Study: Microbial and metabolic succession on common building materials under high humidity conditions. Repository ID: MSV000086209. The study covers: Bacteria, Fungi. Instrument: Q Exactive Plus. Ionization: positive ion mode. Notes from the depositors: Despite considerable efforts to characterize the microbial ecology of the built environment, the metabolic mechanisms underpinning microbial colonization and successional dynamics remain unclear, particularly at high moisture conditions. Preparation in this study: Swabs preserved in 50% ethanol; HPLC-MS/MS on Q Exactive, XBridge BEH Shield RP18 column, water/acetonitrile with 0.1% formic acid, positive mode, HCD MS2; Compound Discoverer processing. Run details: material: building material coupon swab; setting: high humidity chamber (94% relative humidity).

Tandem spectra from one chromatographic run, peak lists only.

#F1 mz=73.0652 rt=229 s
50.639 1238; 55.055 6308; 56.050 2273; 73.065 9999

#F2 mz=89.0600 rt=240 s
56.965 542; 61.029 9999; 72.045 9355; 72.081 1224
89.060 581

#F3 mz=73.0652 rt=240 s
54.167 683; 55.055 6860; 56.050 1390; 56.966 1293
57.848 668; 58.180 679; 73.065 9999

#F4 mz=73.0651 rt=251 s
55.055 5004; 55.057 720; 56.050 3940; 66.329 709
73.065 9999

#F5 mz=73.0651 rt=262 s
51.809 514; 55.055 5932; 56.050 1616; 56.965 878
57.034 696; 71.079 560; 73.065 9999

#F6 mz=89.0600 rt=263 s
56.965 1927; 61.029 9975; 72.045 9999; 72.081 2304
89.060 765

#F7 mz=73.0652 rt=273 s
53.039 616; 55.055 5395; 56.050 1435; 56.966 1191
63.913 577; 65.026 623; 67.204 622; 71.023 597
73.065 9999

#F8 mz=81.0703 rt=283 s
53.039 1186; 79.055 7070; 81.070 9999

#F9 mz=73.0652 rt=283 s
55.055 3164; 57.079 1139; 60.432 1261; 73.065 9999

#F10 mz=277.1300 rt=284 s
105.018 453; 115.039 1485; 129.018 1813; 133.049 855
157.049 9999; 158.053 608

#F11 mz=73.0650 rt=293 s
55.055 4130; 56.050 1451; 56.965 1383; 57.986 627
60.941 801; 67.224 600; 73.065 9999

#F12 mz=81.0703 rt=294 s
53.039 966; 57.923 420; 72.921 407; 79.055 4946
81.070 9999

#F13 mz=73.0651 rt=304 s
51.021 570; 52.157 434; 55.055 5756; 56.050 2534
63.882 511; 65.136 508; 69.075 519; 73.065 9999

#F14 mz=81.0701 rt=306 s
54.058 508; 54.913 555; 56.965 585; 79.055 7265
81.070 9999

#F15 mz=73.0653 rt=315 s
55.055 3982; 55.708 516; 56.050 2863; 56.965 735
57.034 542; 62.899 525; 73.065 9999

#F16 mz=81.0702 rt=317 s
53.039 1300; 65.934 581; 72.920 491; 79.055 6010
81.070 9999

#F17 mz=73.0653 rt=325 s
55.055 5122; 56.050 2384; 56.269 537; 56.902 527
56.965 1038; 57.034 565; 63.519 484; 73.065 9999

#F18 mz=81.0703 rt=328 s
53.039 672; 72.920 541; 79.055 6782; 81.070 9999

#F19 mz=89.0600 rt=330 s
56.965 897; 61.029 9999; 72.045 8974; 72.081 1296
89.060 667

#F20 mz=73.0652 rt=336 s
50.229 622; 50.876 580; 55.055 5297; 56.050 1723
56.965 983; 69.818 638; 73.065 9999

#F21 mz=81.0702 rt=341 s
53.039 1798; 56.965 414; 71.101 358; 79.055 7924
81.070 9999

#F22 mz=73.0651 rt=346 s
51.565 575; 52.236 545; 55.055 4101; 56.050 1698
56.965 655; 57.070 642; 68.227 620; 73.065 9999

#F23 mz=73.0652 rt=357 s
54.752 839; 55.055 5263; 56.050 1568; 56.966 1136
57.034 1352; 62.433 980; 63.356 785; 63.591 626
63.841 652; 73.065 9999

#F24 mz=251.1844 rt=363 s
59.050 2406; 98.984 1163; 120.057 1354; 149.023 9999
177.054 540; 214.918 631; 232.929 589; 233.186 410

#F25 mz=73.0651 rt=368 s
53.003 536; 54.049 629; 55.055 4934; 56.050 1450
56.965 984; 57.600 611; 59.781 746; 60.265 663
66.226 619; 73.065 9999

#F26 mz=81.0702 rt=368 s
53.039 931; 65.994 486; 79.055 6547; 81.070 9999

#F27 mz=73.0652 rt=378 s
55.055 3755; 57.583 1146; 61.340 1254; 69.107 1316
73.065 9999

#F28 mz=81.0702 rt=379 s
53.039 880; 79.055 6201; 81.070 9999

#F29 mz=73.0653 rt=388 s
52.300 636; 52.598 489; 55.055 5468; 56.050 1581
73.065 9999

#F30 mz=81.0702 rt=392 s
52.940 641; 53.039 1299; 79.055 5600; 81.070 9999

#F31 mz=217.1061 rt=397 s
55.055 785; 69.070 9999; 83.050 1474; 89.060 1670
101.060 1008; 111.044 3557; 111.117 6347; 129.055 455
129.069 529; 130.979 442; 155.070 6493; 173.080 5463
176.984 859; 191.070 1156; 217.105 6938

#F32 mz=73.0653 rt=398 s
52.175 651; 55.055 4338; 56.050 1362; 58.646 592
62.264 544; 63.894 648; 65.723 616; 73.065 9999

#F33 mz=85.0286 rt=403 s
56.966 3230; 57.034 1606; 67.017 540; 67.055 461
85.029 9999

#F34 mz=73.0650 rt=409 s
51.997 532; 55.055 4272; 55.230 558; 56.050 3606
62.825 510; 73.065 9999

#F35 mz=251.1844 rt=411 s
59.050 2439; 98.985 695; 101.060 417; 120.057 1296
149.023 9999; 150.027 601; 177.055 551

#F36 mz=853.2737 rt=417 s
348.165 1592; 369.156 864; 404.193 685; 432.184 2232
449.213 9999; 450.215 1107

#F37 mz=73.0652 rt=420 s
53.003 759; 53.416 747; 55.055 3010; 56.050 1764
57.992 712; 73.065 9999

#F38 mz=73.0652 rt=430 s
55.055 3894; 56.050 1808; 73.065 9999

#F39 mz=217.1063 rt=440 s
55.055 549; 57.070 452; 69.070 9999; 83.049 1016
83.086 498; 89.060 1979; 111.044 3752; 111.117 5932
129.053 756; 129.070 502; 129.128 429; 155.070 6376
173.080 6220; 176.984 487; 189.054 2788; 199.096 571
217.105 6645

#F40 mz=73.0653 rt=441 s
50.001 790; 55.031 682; 55.055 2130; 56.050 1697
65.297 900; 67.828 781; 70.648 723; 73.065 9999

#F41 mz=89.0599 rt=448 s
61.029 3330; 72.045 9999; 72.081 1195; 75.073 645
89.060 775

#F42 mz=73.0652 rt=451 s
53.416 784; 55.055 2141; 56.050 2095; 58.851 655
60.266 1006; 67.038 738; 73.065 9999

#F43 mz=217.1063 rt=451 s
55.055 380; 69.070 8793; 73.065 365; 83.050 1321
83.086 590; 85.065 354; 89.060 1276; 91.055 357
95.086 487; 101.060 1177; 111.044 4599; 111.117 4504
129.055 529; 129.070 420; 129.128 537; 131.001 374
155.070 8285; 173.080 7275; 175.038 2021; 176.985 386
189.055 552; 217.105 9999

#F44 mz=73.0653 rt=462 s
53.417 1656; 54.258 1557; 55.055 2303; 73.065 9999

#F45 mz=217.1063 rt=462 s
55.055 1127; 69.070 7543; 81.070 413; 83.050 1466
89.060 1584; 101.060 928; 107.085 499; 111.044 4267
111.117 4794; 127.076 396; 129.070 1017; 135.080 1489
147.044 1887; 155.070 7660; 173.080 8495; 175.038 1857
181.086 1095; 187.075 1400; 189.091 518; 193.049 1548
199.096 823; 217.105 9999

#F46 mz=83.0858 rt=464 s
55.055 9999; 56.050 1890; 63.900 1836

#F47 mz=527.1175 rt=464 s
181.049 1260; 229.049 4201; 243.028 591; 258.053 525
283.058 460; 389.064 588; 391.078 465; 417.060 3481
419.077 3423; 420.078 917; 435.071 4565; 436.075 531
445.054 6664; 446.061 1302; 463.065 9999; 464.067 1561
465.113 469

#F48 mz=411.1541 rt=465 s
187.075 806; 242.117 1006; 288.122 9999; 289.125 1465

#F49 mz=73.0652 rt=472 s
50.667 617; 51.439 692; 51.669 651; 52.712 664
54.532 623; 55.055 1173; 55.801 640; 56.050 1568
60.298 730; 64.876 736; 73.065 9999

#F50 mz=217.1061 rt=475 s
55.055 670; 67.055 494; 69.070 7665; 71.086 377
83.050 1924; 83.086 464; 89.060 1871; 95.086 641
101.060 1183; 111.044 4736; 111.117 4209; 129.055 478
129.070 490; 135.080 582; 155.070 8329; 159.080 359
173.080 8510; 199.096 468; 217.105 9999

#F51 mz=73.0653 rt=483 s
51.502 1213; 56.050 2174; 73.065 9999

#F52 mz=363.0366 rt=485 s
121.065 1297; 167.069 2441; 183.028 1141; 258.992 1117
277.001 7529; 278.005 508; 281.023 1577; 283.017 3349
295.011 9999; 296.015 551; 313.022 1136; 323.048 421

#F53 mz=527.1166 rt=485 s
136.061 450; 174.978 431; 181.049 558; 229.049 7538
230.052 597; 243.028 2307; 258.052 1780; 283.060 2068
301.067 525; 389.065 2048; 391.080 1767; 401.062 499
417.059 7641; 418.065 1568; 419.076 6879; 420.078 528
435.070 9999; 436.073 878; 445.055 7260; 446.062 1437
463.065 9228; 464.068 1535

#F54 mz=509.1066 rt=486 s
229.050 404; 243.028 3100; 258.053 1747; 259.059 1150
271.059 857; 286.082 3286; 289.070 2539; 389.065 1012
407.074 1179; 417.060 4660; 418.064 507; 419.076 476
435.069 9999; 436.074 1125; 445.053 3120; 463.055 8485
464.069 1666; 491.099 463

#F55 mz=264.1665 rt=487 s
95.086 585; 133.064 1246; 135.044 4936; 136.047 726
145.064 1081; 147.043 601; 147.080 652; 157.064 881
159.080 615; 161.059 9999; 162.063 1705; 171.080 618
175.075 405; 185.096 1479; 227.142 592; 245.153 2147
246.156 792; 264.167 715

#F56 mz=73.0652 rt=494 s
55.055 1115; 56.050 2253; 56.932 945; 73.065 9999

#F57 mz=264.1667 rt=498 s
95.086 649; 133.064 1289; 135.044 4157; 136.047 620
145.064 1496; 147.044 428; 147.080 414; 157.064 1258
159.080 620; 161.059 9999; 162.063 1739; 171.080 619
173.096 500; 185.096 1501; 227.143 644; 245.153 1743
246.157 529; 264.167 437

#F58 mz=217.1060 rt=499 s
55.055 495; 57.070 374; 69.070 5073; 81.070 330
83.049 1688; 83.086 366; 89.060 1059; 93.070 420
95.086 859; 101.060 976; 107.086 351; 111.044 4094
111.117 3718; 129.054 348; 129.070 402; 131.002 370
155.070 8232; 163.148 417; 173.080 7143; 199.095 410
199.112 850; 217.104 9999

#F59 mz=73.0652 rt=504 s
50.278 754; 50.639 767; 51.074 758; 55.055 912
56.050 1650; 58.527 721; 62.332 705; 64.645 756
70.306 718; 73.065 9999

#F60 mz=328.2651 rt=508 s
75.026 9999; 93.037 3960; 98.984 8422; 117.073 1775
268.121 1183; 286.218 1522; 298.130 1567; 304.229 2009

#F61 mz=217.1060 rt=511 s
55.055 290; 57.071 392; 67.055 381; 69.070 4170
83.050 1299; 83.086 334; 89.060 1053; 95.086 461
101.060 1157; 107.086 335; 109.102 485; 111.044 4099
111.117 2610; 119.086 861; 129.055 369; 129.070 413
149.012 331; 155.070 6757; 173.081 5961; 199.096 370
217.105 9999

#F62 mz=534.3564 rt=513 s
130.065 468; 135.865 93; 137.059 98; 242.046 111
350.209 125; 438.136 104; 442.711 109; 490.330 1710
491.334 489; 534.355 9999

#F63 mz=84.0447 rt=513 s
56.050 1072; 67.017 123; 78.913 130; 84.045 9999
